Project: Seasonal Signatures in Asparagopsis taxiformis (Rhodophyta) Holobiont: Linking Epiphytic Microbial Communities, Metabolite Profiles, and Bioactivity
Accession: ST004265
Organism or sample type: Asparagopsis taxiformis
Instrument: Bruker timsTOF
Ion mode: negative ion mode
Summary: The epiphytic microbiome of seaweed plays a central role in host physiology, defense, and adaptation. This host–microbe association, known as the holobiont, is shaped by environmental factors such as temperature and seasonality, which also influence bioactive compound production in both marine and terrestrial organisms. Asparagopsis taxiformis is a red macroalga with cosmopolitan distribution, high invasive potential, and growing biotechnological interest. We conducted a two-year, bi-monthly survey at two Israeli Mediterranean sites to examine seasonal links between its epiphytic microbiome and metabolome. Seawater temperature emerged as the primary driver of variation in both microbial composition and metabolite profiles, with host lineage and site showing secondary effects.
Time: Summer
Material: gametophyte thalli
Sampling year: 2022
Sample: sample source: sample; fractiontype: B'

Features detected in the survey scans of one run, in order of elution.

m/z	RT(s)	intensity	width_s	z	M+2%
405.0370	605	1.0e4	23	-	-
332.2972	605	8.6e3	19	1	-
391.0212	605	7.4e3	23	-	-
127.0744	605	5.5e3	23	-	-
305.0038	605	5.5e3	19	-	-
666.3029	605	5.0e3	17	1	-
127.0806	605	4.6e3	23	-	-
127.1903	605	4.2e3	28	-	-
345.0158	605	4.2e3	21	-	-
127.1162	605	4.0e3	28	-	-
848.8550	605	3.7e3	9	-	-
686.3089	607	3.4e5	15	1	5
451.2934	607	1.3e4	101	1	-
556.3017	607	1.3e4	13	1	-
946.7596	607	1.1e4	13	1	45
944.7601	607	9.2e3	15	1	-
536.2951	607	6.1e3	13	1	-
127.0611	607	3.8e3	17	-	-
389.3096	611	2.6e5	60	1	6
701.5945	611	1.4e5	79	1	21
395.3898	611	3.1e4	26	1	4
376.2968	611	2.9e4	64	-	-
954.8258	611	1.2e4	15	1	70
457.3331	611	1.0e4	8	-	-
405.2865	611	9.2e3	45	1	-
729.6263	611	7.3e3	84	1	26
334.7266	611	6.6e3	19	-	-
377.2952	611	6.6e3	64	-	-
992.7975	611	4.7e3	13	-	-
701.0166	611	4.6e3	15	1	71
332.7285	612	7.2e3	23	-	-
505.3177	612	6.6e3	8	-	-
423.4210	612	6.5e3	40	1	-
326.2708	612	4.4e3	13	-	-
990.8036	612	4.2e3	13	-	-
441.2632	612	3.9e3	43	-	-
456.2725	614	5.1e3	13	-	-
626.2715	614	4.7e3	13	-	-
124.9245	616	3.7e4	9	-	-
720.2946	616	2.0e4	9	1	-
